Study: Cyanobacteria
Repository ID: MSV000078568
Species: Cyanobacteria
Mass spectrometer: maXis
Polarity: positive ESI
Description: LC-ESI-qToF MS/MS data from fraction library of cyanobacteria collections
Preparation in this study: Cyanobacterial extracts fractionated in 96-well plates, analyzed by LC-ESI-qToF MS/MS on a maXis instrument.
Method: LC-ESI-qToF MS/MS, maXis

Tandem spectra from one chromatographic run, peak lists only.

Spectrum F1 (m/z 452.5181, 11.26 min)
140.0370:72 144.9764:72 202.8596:76 215.0249:72 229.8620:81 256.2679:72 316.2994:71 450.4007:80 450.4831:117 452.5191:999

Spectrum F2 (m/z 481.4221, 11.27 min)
228.2596:27 325.2395:26 413.1271:26 426.2271:30 441.1688:33 441.2974:37 442.2992:53 445.1282:25 479.4090:78 481.4218:999

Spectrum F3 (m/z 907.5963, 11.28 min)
226.9501:353 362.9264:235 430.9142:318 770.8508:187 773.5159:999 774.5246:550 873.5973:281 874.0997:449 874.6054:326 907.5990:233

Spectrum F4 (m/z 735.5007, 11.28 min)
226.9534:247 262.2640:100 430.9177:254 455.2653:101 494.5658:114 495.2917:110 591.4117:135 732.3995:105 733.6147:130 735.5035:999

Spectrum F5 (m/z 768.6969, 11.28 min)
226.9505:269 311.2598:190 362.9301:206 495.2925:999 498.8979:263 519.2979:292 521.3054:175 634.8766:152 766.6913:276 768.6948:579

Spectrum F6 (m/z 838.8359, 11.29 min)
226.9504:351 294.9364:118 495.2948:144 519.2888:87 566.8906:86 634.8798:79 709.4556:101 773.5167:999 774.5257:476 775.5168:100

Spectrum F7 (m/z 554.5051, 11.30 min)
284.2667:23 330.2912:90 332.3032:23 497.2742:67 498.2782:45 551.4633:35 552.3555:26 552.4861:281 552.6037:32 554.5032:999

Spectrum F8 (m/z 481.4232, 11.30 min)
63.9235:49 327.1584:59 343.1826:57 439.4724:50 441.2997:89 442.3016:50 447.0863:62 449.2309:59 479.4022:158 481.4203:999

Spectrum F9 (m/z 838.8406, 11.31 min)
226.9504:338 294.9329:125 430.9157:153 495.2905:233 519.2932:166 634.8722:168 773.5158:999 774.5209:622 775.5164:142 795.5053:120

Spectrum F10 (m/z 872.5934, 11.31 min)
226.9486:190 326.2052:110 634.8696:141 750.9460:125 800.5350:999 801.5365:448 802.5435:156 869.6766:125 870.5693:107 872.5882:452

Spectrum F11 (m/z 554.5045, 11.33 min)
137.1387:40 282.2533:55 296.2628:47 311.3106:40 330.2897:174 417.7433:41 551.3602:46 552.4868:346 552.5471:51 554.5052:999

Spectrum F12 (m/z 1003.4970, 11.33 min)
519.2989:189 521.3140:117 561.3029:96 799.5291:999 800.5374:656 801.5475:156 802.5370:94 821.5164:104 823.5352:112 957.4886:231

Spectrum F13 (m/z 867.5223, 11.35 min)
226.9538:24 519.2896:75 521.3082:61 799.5324:999 800.5367:476 801.5392:164 802.5370:39 821.5120:53 822.5226:44 867.5280:36

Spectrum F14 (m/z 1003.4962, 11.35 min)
226.9493:90 281.0664:87 520.3027:78 521.3065:90 799.5289:999 800.5336:373 801.5370:160 821.5168:146 957.4944:316 1000.6697:80

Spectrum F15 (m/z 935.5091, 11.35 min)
519.2910:98 520.2944:42 521.3061:109 522.3051:53 522.5845:66 799.5334:999 800.5369:566 801.5395:165 822.5244:48 933.6328:65

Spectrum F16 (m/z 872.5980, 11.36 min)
226.9480:272 430.9156:235 799.5332:170 800.5324:999 801.5400:340 802.5377:303 807.5375:199 868.7305:178 869.5140:285 872.5915:248

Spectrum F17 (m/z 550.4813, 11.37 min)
282.2820:51 330.2839:65 331.2885:52 481.4224:104 498.2777:62 529.4580:75 534.4949:60 547.4567:62 548.4604:120 550.4783:999

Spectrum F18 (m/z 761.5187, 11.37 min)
495.2895:136 496.2873:64 507.2892:163 508.2988:78 508.5878:50 522.5818:63 599.4628:65 758.5986:56 759.6144:144 761.5151:999

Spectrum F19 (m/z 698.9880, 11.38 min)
226.9503:935 370.2925:103 396.4134:103 430.9142:236 498.8940:131 634.8663:125 666.4727:103 695.5928:103 697.4586:135 698.9852:999

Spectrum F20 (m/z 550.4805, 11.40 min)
252.2656:204 254.2823:170 264.2671:298 265.2690:190 284.2665:204 330.2913:314 481.4188:159 516.4832:170 534.4889:224 550.4797:999

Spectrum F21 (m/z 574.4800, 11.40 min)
227.1990:125 274.6975:134 308.2678:195 311.2574:148 323.2545:250 330.2895:168 559.4694:227 571.3835:154 572.5687:145 574.4783:999

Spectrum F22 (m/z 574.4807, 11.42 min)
127.0819:104 138.1077:89 149.1301:151 174.9071:140 193.1921:92 330.2860:131 571.4765:97 572.4714:129 572.5198:113 574.4795:999

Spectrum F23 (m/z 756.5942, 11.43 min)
145.0508:155 495.2913:467 507.2928:274 523.6025:133 625.8879:130 695.3328:133 711.3734:198 740.7125:147 752.5070:144 756.5928:999

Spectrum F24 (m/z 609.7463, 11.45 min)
282.3220:65 305.8742:66 355.0685:85 538.5109:344 539.5115:178 569.4566:101 590.0787:75 607.4816:65 607.5669:207 609.7462:999

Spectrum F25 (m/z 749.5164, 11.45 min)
694.3610:74 709.3785:443 710.3844:183 711.3757:310 712.3749:125 746.8441:133 747.4898:71 747.6492:79 747.8509:105 749.5164:999

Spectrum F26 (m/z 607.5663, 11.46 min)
267.1732:347 363.9174:247 538.5084:999 539.5133:474 569.3630:264 569.4560:501 598.9088:203 605.4141:347 605.5383:244 607.5675:223

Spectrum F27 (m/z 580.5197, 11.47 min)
308.2655:51 320.2702:53 330.2891:134 331.2923:47 362.9289:42 379.9221:39 492.5551:40 577.4949:68 578.5048:999 580.5201:988

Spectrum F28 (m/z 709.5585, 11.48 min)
226.9594:68 429.3144:65 494.7235:71 544.8545:70 551.3474:83 576.4955:86 577.4889:89 707.5076:86 707.5782:112 709.5549:999

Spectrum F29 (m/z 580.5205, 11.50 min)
201.1666:31 243.9430:35 254.2880:39 271.2390:39 310.2851:62 322.2848:39 330.2901:184 331.2884:35 578.5043:902 580.5181:999

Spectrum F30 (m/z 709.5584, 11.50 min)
330.2899:44 345.2362:41 494.5667:46 570.4457:40 577.4871:32 663.4614:36 706.4775:39 707.4214:44 707.5056:60 709.5578:999
